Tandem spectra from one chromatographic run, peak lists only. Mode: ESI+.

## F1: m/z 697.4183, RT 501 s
dominant: [695.436]
major: [125.095; 227.127; 651.369; 694.422; 694.461; 697.421]
minor: [171.103; 415.234; 652.379]

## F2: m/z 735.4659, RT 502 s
dominant: [733.456; 735.463]
major: [732.469]
trace: [227.127; 437.217; 467.332; 475.231; 547.355; 575.321; 717.460]

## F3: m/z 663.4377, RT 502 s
dominant: [661.430; 663.431]
minor: [545.345; 547.361; 660.421]
trace: [125.096; 193.120; 227.127; 305.171; 347.218]

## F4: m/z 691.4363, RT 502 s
dominant: [689.443; 691.437]
major: [688.414]
minor: [125.096; 171.103; 193.120; 227.130; 531.372]
trace: [133.100; 319.186]

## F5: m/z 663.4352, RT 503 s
dominant: [661.429; 663.439]
minor: [545.346; 547.359; 660.421]
trace: [125.097; 193.121; 227.125; 305.172; 317.169]

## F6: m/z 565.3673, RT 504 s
dominant: [563.359; 565.370]
minor: [239.124; 282.275; 347.221; 562.343; 562.381]
trace: [249.144; 310.309; 447.270]

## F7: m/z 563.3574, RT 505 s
dominant: [561.373; 563.361]
minor: [347.221; 560.363; 560.406]
trace: [121.100; 149.096; 249.145; 263.161; 282.279]

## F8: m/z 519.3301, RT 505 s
dominant: [517.349; 519.327]
major: [516.374; 517.318]
minor: [321.207; 361.237]
trace: [93.072; 107.086; 363.249; 516.327]

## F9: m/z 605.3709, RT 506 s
dominant: [603.386]
major: [602.372]
minor: [307.191; 333.169]
trace: [263.160; 331.189; 333.201; 347.229; 487.295; 545.366]

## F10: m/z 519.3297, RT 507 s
dominant: [517.351; 519.331]
major: [516.371; 517.314]
trace: [125.098; 133.102; 233.118; 249.146; 263.163; 361.243]

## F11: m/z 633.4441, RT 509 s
dominant: [633.451]
major: [631.416]
minor: [333.168]
trace: [121.101; 205.121; 227.128; 317.172; 335.181; 515.372; 630.412]

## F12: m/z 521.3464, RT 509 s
dominant: [519.327; 521.344]
major: [519.364]
minor: [223.131; 361.234; 518.316; 518.360; 519.262]
trace: [149.096; 181.086]

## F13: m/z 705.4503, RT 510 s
dominant: [703.440; 705.456]
minor: [702.432]
trace: [107.085; 165.091; 193.121; 227.127; 277.179; 347.218; 547.362]

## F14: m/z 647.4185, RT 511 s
dominant: [645.402]
minor: [529.350; 531.363; 644.400]
trace: [107.086; 127.112; 193.122; 317.171; 349.157; 351.214]

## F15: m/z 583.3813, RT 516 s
dominant: [583.381]
major: [581.371]
minor: [263.159; 521.380; 580.406]
trace: [125.095; 239.125; 365.224; 421.253; 437.248]

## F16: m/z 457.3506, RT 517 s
dominant: [457.349]
trace: [95.050; 95.084; 97.100; 125.096; 133.097; 171.103; 421.352; 455.315; 455.357]

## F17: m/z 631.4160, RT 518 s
dominant: [631.417]
major: [629.408]
minor: [333.165; 628.402]
trace: [191.104; 317.176; 335.179; 363.214; 513.361; 529.350]

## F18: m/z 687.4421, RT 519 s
dominant: [687.444]
major: [685.437]
minor: [135.119; 171.102; 529.344; 531.376; 545.343; 684.447]
trace: [153.089; 227.125]

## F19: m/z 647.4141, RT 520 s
dominant: [645.428; 647.418]
minor: [227.123; 529.350; 531.367; 644.445]
trace: [223.132; 333.169; 363.214; 530.359]

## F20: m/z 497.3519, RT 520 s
dominant: [495.365]
major: [497.355]
minor: [494.349]
trace: [111.079; 133.104; 153.092; 167.067; 189.118; 449.324; 495.276]

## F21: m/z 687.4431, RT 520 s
dominant: [685.427; 687.442]
minor: [125.096; 171.100; 227.129; 529.355; 684.448]
trace: [155.106; 499.337; 532.368]

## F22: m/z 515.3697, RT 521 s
dominant: [515.371]
major: [513.355]
minor: [313.272]
trace: [139.075; 141.091; 167.069; 249.151; 397.270; 429.303; 497.361]

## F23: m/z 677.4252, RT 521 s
dominant: [675.438]
minor: [674.438]
trace: [125.096; 147.116; 263.158; 317.174; 461.280; 501.272; 559.335; 561.347]

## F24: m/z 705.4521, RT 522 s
dominant: [703.439; 705.456]
major: [702.470]
minor: [227.126; 363.208; 545.346]
trace: [135.080; 347.219; 405.222; 702.386]

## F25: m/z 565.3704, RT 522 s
dominant: [563.359; 565.366]
minor: [282.282; 310.310; 311.303; 562.379]
trace: [109.062; 161.130; 227.125; 262.150]

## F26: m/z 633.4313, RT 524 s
dominant: [631.419; 633.433]
minor: [333.167; 630.411]
trace: [123.081; 125.096; 334.170; 505.335; 515.337; 517.347]

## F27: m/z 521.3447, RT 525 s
dominant: [519.331; 519.361; 521.342]
minor: [249.145; 518.353]
trace: [95.087; 163.074; 223.133; 263.163; 282.182]

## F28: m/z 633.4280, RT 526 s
dominant: [631.416; 633.430]
minor: [333.166; 630.420]
trace: [191.107; 233.111; 249.150; 307.187; 319.186; 515.343]

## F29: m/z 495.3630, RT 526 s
dominant: [493.348; 495.360]
minor: [449.324; 492.334]
trace: [81.068; 107.087; 165.089; 177.161; 249.144; 481.334]

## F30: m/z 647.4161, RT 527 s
dominant: [645.433]
minor: [529.350; 531.365; 644.402]
trace: [191.107; 305.176; 347.216; 503.308; 530.347; 533.347]

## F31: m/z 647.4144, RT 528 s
dominant: [645.428; 647.417]
minor: [529.349; 531.332; 531.370; 644.377; 644.422]
trace: [215.141; 333.206; 499.379]

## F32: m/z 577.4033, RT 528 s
dominant: [575.386; 577.403]
major: [262.995]
minor: [180.988; 235.000; 244.984; 263.161; 574.378]
trace: [319.058; 335.221]

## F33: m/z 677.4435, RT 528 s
dominant: [675.437; 677.451]
major: [674.439]
trace: [191.105; 227.126; 279.151; 291.197; 363.229; 516.384; 563.357]

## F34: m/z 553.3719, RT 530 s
dominant: [550.630]
major: [551.633]
minor: [551.391; 553.376]
trace: [163.112; 241.105; 298.346; 313.274; 507.359; 550.383]

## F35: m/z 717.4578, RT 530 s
dominant: [715.462; 717.466]
minor: [227.125; 283.018; 401.228; 714.395; 714.470]
trace: [187.111; 345.203; 419.235]

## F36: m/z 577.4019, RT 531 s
dominant: [577.407]
major: [575.388]
minor: [262.995; 574.377]
trace: [180.990; 244.981; 263.161; 279.157; 313.274; 333.207]

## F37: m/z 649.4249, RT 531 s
dominant: [647.438; 649.428]
major: [646.435]
minor: [531.362]
trace: [155.109; 195.101; 249.148; 333.204; 335.179; 349.198]

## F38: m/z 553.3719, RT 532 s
dominant: [550.630]
major: [551.631; 553.369]
minor: [551.386]
trace: [298.343; 313.270; 491.373; 507.376; 535.362; 550.382]

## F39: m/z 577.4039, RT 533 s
dominant: [577.406]
major: [575.389]
trace: [133.100; 263.159; 265.138; 279.157; 333.204; 335.230; 521.341; 574.378]

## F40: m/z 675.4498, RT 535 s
dominant: [673.434; 675.441]
major: [672.436]
minor: [359.216; 515.363; 672.931]
trace: [137.096; 193.121; 305.167; 347.220]

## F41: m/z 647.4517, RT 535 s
dominant: [645.431; 647.458]
minor: [191.104; 529.349; 644.419]
trace: [153.091; 249.112; 333.206; 530.351; 532.378]

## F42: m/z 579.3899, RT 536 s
dominant: [577.405]
major: [579.385]
minor: [576.397]
trace: [79.057; 165.129; 173.130; 277.152; 279.157; 301.216; 333.205]

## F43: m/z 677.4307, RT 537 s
dominant: [675.443]
minor: [359.217; 360.221; 674.453]
trace: [121.104; 175.111; 267.117; 347.217; 363.213; 617.423]

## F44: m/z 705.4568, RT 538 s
dominant: [703.455; 705.459]
major: [702.467]
trace: [125.094; 313.271; 359.217; 393.223; 403.244; 545.361; 587.384]

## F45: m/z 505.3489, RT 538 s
dominant: [505.351]
major: [503.338]
minor: [313.271; 445.330; 502.360]
trace: [111.079; 125.062; 197.078; 249.110; 319.183]

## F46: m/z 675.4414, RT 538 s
dominant: [673.435; 675.445]
major: [359.217]
minor: [360.219; 401.229; 672.451]
trace: [335.176; 361.228; 533.339; 561.334]

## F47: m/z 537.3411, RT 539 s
dominant: [263.162; 535.354; 537.339]
minor: [211.090; 264.166; 295.225; 393.223; 475.314; 534.341; 534.380]

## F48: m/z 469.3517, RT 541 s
dominant: [83.087; 157.084]
major: [81.070; 111.080; 133.100; 137.060; 139.073; 467.328; 469.350]
minor: [175.097]

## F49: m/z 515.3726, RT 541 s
dominant: [513.353]
trace: [125.095; 171.100; 179.107; 185.131; 203.145; 227.130; 327.250; 371.248; 397.273]

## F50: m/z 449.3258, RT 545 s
dominant: [449.325]
minor: [447.297]
trace: [107.086; 133.103; 161.100; 263.207; 321.243; 446.310]

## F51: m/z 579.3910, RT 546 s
dominant: [577.404; 579.386]
major: [545.343]
minor: [233.076; 576.400]
trace: [267.118; 273.111; 313.276; 523.360; 546.341]

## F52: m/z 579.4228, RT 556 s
dominant: [579.423]
major: [577.404]
minor: [576.400]
trace: [123.041; 145.102; 279.154; 405.201; 521.344; 537.354; 538.350]

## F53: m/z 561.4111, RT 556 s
dominant: [263.161]
major: [282.278; 310.310; 559.396; 561.413]
minor: [233.113; 264.165; 321.237; 349.271]
trace: [147.115]

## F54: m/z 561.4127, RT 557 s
dominant: [263.162]
major: [282.279; 310.314; 559.391; 561.407]
minor: [233.110; 264.162; 299.303; 321.241; 349.271]

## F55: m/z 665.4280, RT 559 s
dominant: [665.425]
major: [311.294; 663.448]
minor: [347.217; 662.433; 662.471]
trace: [136.060; 167.106; 305.170; 363.216]

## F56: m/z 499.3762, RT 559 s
dominant: [499.375]
trace: [91.054; 105.072; 121.100; 123.042; 158.962; 163.113; 184.890; 339.288; 497.360]

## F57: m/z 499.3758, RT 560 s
dominant: [499.377]
trace: [97.065; 99.044; 107.087; 163.073; 181.087; 193.124; 293.170; 497.283; 497.359]

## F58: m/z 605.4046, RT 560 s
dominant: [605.401]
major: [603.389]
minor: [333.206; 449.319; 602.394]
trace: [141.094; 151.113; 347.220; 349.169; 451.343]

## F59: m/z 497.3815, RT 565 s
dominant: [494.352; 494.570; 495.338; 495.571]
major: [123.042; 167.108; 184.890; 191.103]
minor: [230.257]

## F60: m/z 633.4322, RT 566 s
dominant: [633.433]
major: [631.428]
minor: [447.322; 630.447]
trace: [283.265; 311.294; 317.175; 318.175; 333.202; 377.192]

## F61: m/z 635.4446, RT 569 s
dominant: [633.433; 635.446]
major: [632.425]
minor: [283.263; 311.292]
trace: [107.089; 247.126; 333.201; 421.263; 517.372]

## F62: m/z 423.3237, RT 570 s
dominant: [423.324]
minor: [421.228]
trace: [80.949; 81.072; 95.085; 146.982; 293.139]

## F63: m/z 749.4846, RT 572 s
dominant: [749.486]
major: [747.475; 747.523]
minor: [387.245; 746.482; 746.521]
trace: [267.121; 431.273; 505.346; 561.384]

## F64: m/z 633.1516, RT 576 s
dominant: [633.149]
minor: [631.422]
trace: [226.950; 333.203; 355.074; 356.072; 357.070; 359.030; 573.377; 630.439]

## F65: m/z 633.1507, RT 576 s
dominant: [633.150]
minor: [630.441; 631.441]
trace: [223.067; 305.170; 333.204; 355.073; 357.072; 573.391; 629.441]

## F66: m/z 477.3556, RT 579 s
dominant: [477.356]
trace: [184.886; 219.100; 475.328]

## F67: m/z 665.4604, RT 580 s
dominant: [665.458]
major: [663.469]
minor: [311.294; 409.218]
trace: [209.077; 211.093; 312.297; 477.355; 505.350; 662.463]

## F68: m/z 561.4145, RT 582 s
dominant: [282.278; 310.311]
major: [263.161; 561.414]
minor: [281.297; 309.324; 321.241; 327.341; 559.396; 559.515]

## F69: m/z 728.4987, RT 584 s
dominant: [728.498]
trace: [121.100; 181.120; 239.125; 401.220; 629.478; 639.458; 685.438; 725.452; 725.500]

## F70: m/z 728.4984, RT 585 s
dominant: [728.498]
trace: [184.890; 233.122; 237.108; 311.289; 477.366; 587.556; 725.442; 725.508; 726.498]

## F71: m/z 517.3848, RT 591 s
dominant: [261.145]
major: [517.385]
minor: [262.149; 361.194; 515.366]
trace: [181.082; 233.114; 263.157; 417.256; 515.441]

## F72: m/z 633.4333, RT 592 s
dominant: [633.435]
minor: [630.452; 631.381; 631.427]
trace: [181.085; 283.264; 349.158; 463.340; 477.354; 630.406]

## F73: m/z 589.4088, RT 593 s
dominant: [587.548; 589.407]
trace: [233.118; 284.812; 331.145; 333.167; 334.173; 335.191; 586.416; 587.397]

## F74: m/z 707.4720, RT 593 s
dominant: [707.476]
major: [705.487]
minor: [519.369; 704.469]
trace: [227.129; 284.811; 297.100; 447.310; 567.412; 705.377]

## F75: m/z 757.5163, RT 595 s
dominant: [757.517]
minor: [755.468]
trace: [123.042; 153.093; 217.140; 237.105]

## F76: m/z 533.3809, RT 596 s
dominant: [533.382]
trace: [109.102; 242.851; 249.109; 267.125; 279.155; 282.279; 284.808; 531.364; 531.435]

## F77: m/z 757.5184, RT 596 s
dominant: [757.520]
trace: [123.078; 140.068; 171.099; 227.124; 337.165; 342.772; 453.247; 533.386; 755.462]

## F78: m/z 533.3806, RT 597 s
dominant: [533.382]
trace: [80.948; 123.042; 184.891; 249.109; 279.156; 282.279; 531.370; 531.438]

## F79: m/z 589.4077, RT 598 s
dominant: [587.550; 589.409]
minor: [333.170; 587.401]
trace: [137.056; 184.889; 223.091; 242.844; 249.112; 347.252]

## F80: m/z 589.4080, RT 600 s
dominant: [587.547; 589.406]
trace: [80.950; 263.160; 307.190; 333.166; 533.377; 534.376; 587.396; 587.446]

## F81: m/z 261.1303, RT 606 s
dominant: [261.130]
trace: [259.108]

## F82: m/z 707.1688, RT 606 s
dominant: [707.169]
trace: [299.067; 355.075; 356.068; 357.070; 360.029; 361.028; 431.089; 703.490; 705.494]

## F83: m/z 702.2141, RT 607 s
dominant: [355.068]
major: [223.062; 285.008; 299.065; 356.072; 357.067; 359.026]
minor: [341.023; 371.100; 429.088]

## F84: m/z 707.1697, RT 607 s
dominant: [707.170]
minor: [705.490]
trace: [283.049; 355.072; 356.070; 357.071; 373.096; 431.083; 703.501; 704.489]

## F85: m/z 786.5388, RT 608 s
dominant: [786.538]
trace: [123.044; 135.117; 237.109; 284.816; 477.356; 478.369; 783.510; 783.560; 784.531]

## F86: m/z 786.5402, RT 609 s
dominant: [786.540]
trace: [191.067; 233.177; 284.809; 783.520; 784.516; 784.559]

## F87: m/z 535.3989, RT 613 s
dominant: [535.398]
minor: [184.888; 281.297; 282.278; 533.380]
trace: [123.043; 179.107; 205.081; 209.080; 532.388]

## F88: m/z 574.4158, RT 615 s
dominant: [317.172]
minor: [318.178; 319.185; 574.419]
trace: [195.101; 233.114; 234.118; 253.100; 571.455; 572.479]

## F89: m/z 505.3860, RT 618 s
dominant: [505.385]
trace: [184.888; 503.318; 503.382]

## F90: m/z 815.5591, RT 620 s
dominant: [815.559]
trace: [205.120; 795.531; 813.463; 813.547]

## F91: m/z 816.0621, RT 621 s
dominant: [816.061]
minor: [814.549]
trace: [80.948; 184.072; 184.888; 813.548]

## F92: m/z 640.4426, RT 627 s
dominant: [640.445]
minor: [283.265; 311.293; 637.467; 638.602]
trace: [137.055; 279.119; 284.816; 312.309; 637.394]

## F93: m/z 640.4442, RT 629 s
dominant: [640.446]
minor: [123.042; 283.260]
trace: [235.135; 284.815; 293.129; 307.152; 311.293; 637.349; 637.478]

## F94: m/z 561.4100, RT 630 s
dominant: [561.411]
minor: [282.280; 559.519]
trace: [153.090; 184.888; 275.122; 310.312; 344.774; 558.512; 559.413]

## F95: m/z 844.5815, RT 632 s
dominant: [844.580]
trace: [107.969; 127.976; 184.888; 193.083; 223.097; 284.818; 342.772; 840.554; 841.598]

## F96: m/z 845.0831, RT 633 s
dominant: [845.082]
trace: [80.953; 284.817; 783.184; 842.589; 843.567]

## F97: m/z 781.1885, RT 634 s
dominant: [781.186]
trace: [223.064; 286.007; 299.062; 301.062; 355.070; 356.071; 357.066; 361.024; 371.099]

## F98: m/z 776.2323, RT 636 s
dominant: [355.071]
major: [299.061; 356.072; 371.100]
minor: [73.048; 223.064; 281.052; 285.010; 359.029; 429.089]

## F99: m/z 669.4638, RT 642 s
dominant: [669.467]
minor: [284.817]
trace: [181.081; 223.093; 311.291; 337.169; 365.154; 377.203; 614.058; 667.425]

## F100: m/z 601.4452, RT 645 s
dominant: [317.173]
minor: [318.175; 601.447]
trace: [123.118; 163.072; 209.081; 315.155; 319.179; 599.428; 599.478]

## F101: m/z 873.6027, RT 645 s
dominant: [873.603]
trace: [197.077; 209.076; 371.168; 871.592]

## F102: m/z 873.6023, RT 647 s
dominant: [873.604]
trace: [181.081; 447.287]

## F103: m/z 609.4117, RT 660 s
dominant: [609.410]
trace: [107.967; 123.041; 211.097; 237.107; 280.266; 606.423; 607.317; 607.407; 607.469]

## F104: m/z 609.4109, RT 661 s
dominant: [609.410]
trace: [137.055; 190.900; 197.080; 223.094; 255.121; 282.284; 606.435; 607.455; 607.521]

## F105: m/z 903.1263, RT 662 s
dominant: [903.126]
trace: [123.041; 901.618]

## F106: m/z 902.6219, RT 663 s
dominant: [902.621]
trace: [155.071]

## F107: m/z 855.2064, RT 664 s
dominant: [855.201]
major: [355.071; 357.067]
minor: [299.064; 356.069; 359.026; 361.024; 371.101; 373.102; 429.091]

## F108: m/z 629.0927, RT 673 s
dominant: [629.094]
minor: [317.171]
trace: [123.040; 267.124; 271.114; 318.176; 347.220; 355.071; 626.410; 627.529]

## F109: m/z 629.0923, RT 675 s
dominant: [629.094]
minor: [317.170]
trace: [123.044; 181.083; 223.064; 223.093; 253.100; 255.122; 318.177; 626.386]

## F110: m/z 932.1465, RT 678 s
dominant: [931.640; 932.148]
trace: [931.131]

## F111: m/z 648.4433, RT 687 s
dominant: [648.439]
trace: [90.976; 123.042; 137.056; 181.080; 197.079; 349.167; 365.191; 421.219; 645.484]

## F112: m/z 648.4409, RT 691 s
dominant: [648.442]
trace: [107.966; 123.041; 181.085; 216.920; 217.107; 221.111; 235.132; 329.160; 645.497]

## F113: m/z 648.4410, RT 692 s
dominant: [648.441]
trace: [80.950; 90.976; 107.970; 123.041; 175.034; 255.120; 367.174; 389.246; 646.501]

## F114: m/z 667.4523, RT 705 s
dominant: [667.451]
trace: [162.996; 195.100; 221.113; 223.092; 226.954; 267.128; 295.152; 311.146; 311.300]

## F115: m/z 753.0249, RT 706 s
dominant: [753.022]
trace: [181.083; 216.922; 226.949; 237.109; 341.154; 351.178; 367.173; 750.197; 751.380]

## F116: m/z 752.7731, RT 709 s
dominant: [752.771]
trace: [226.953; 265.140; 377.167; 750.509]

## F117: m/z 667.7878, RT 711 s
dominant: [667.788]
trace: [137.057; 181.079; 226.951; 253.110; 311.294; 365.196; 665.443; 665.570; 666.018]

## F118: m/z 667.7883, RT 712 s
dominant: [667.788]
trace: [90.977; 123.042; 197.079; 226.952; 311.145; 311.298; 664.975; 665.421; 665.470]

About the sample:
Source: Homo sapiens
Instrument: maXis
Preparation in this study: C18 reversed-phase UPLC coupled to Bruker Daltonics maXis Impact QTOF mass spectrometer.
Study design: Human fecal samples analysed by untargeted LC-MS metabolomics.
Sample: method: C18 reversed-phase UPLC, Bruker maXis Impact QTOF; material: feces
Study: ONR - Human- QTOF
